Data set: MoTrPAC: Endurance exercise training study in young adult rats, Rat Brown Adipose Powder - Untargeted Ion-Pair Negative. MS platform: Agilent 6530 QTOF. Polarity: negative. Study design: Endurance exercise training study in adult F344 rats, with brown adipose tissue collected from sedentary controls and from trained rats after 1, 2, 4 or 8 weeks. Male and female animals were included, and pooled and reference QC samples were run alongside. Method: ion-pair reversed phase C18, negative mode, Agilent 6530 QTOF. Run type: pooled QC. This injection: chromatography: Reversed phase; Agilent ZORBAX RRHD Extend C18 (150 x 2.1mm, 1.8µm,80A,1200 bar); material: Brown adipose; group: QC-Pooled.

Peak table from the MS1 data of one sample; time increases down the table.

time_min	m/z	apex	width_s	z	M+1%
13.43	615.030	5.0e3	49	-	-
13.43	647.033	4.8e3	50	1	61
13.43	703.039	4.4e3	35	-	-
13.43	797.049	4.2e3	52	-	-
13.43	583.023	4.1e3	19	-	-
13.43	793.048	3.8e3	50	1	56
13.43	571.029	3.5e3	24	-	-
13.43	503.012	3.1e3	33	-	-
13.43	664.033	3.1e3	31	-	-
13.43	670.040	3.0e3	28	-	-
13.43	626.036	2.8e3	48	-	-
13.43	871.062	2.7e3	21	-	-
13.43	877.056	2.5e3	48	-	-
13.43	529.064	2.3e3	7	-	-
13.45	458.238	5.4e3	5	-	-
13.45	711.035	5.3e3	46	-	-
13.45	655.030	4.9e3	13	1	59
13.45	765.045	4.9e3	40	-	-
13.45	643.032	4.9e3	57	-	-
13.45	783.054	4.8e3	50	-	-
13.45	639.030	4.4e3	28	-	-
13.45	767.046	4.3e3	39	1	55
13.45	685.036	4.2e3	52	-	-
13.45	547.023	3.9e3	8	-	-
13.45	817.051	3.4e3	48	-	-
13.45	813.050	3.4e3	50	-	-
13.45	662.043	3.4e3	18	-	-
13.45	809.044	3.2e3	55	-	-
13.45	1024.148	3.1e3	4	-	-
13.45	413.001	2.5e3	13	-	-
13.45	507.008	2.5e3	34	-	-
13.46	684.238	8.5e3	5	1	29
13.46	769.216	7.0e3	6	1	39
13.46	601.024	6.8e3	36	-	-
13.46	854.193	6.2e3	5	-	-
13.46	619.026	5.9e3	45	-	-
13.46	691.039	5.6e3	57	-	-
13.46	645.030	5.3e3	31	-	-
13.46	729.040	5.1e3	49	-	-
13.46	687.031	4.8e3	50	-	-
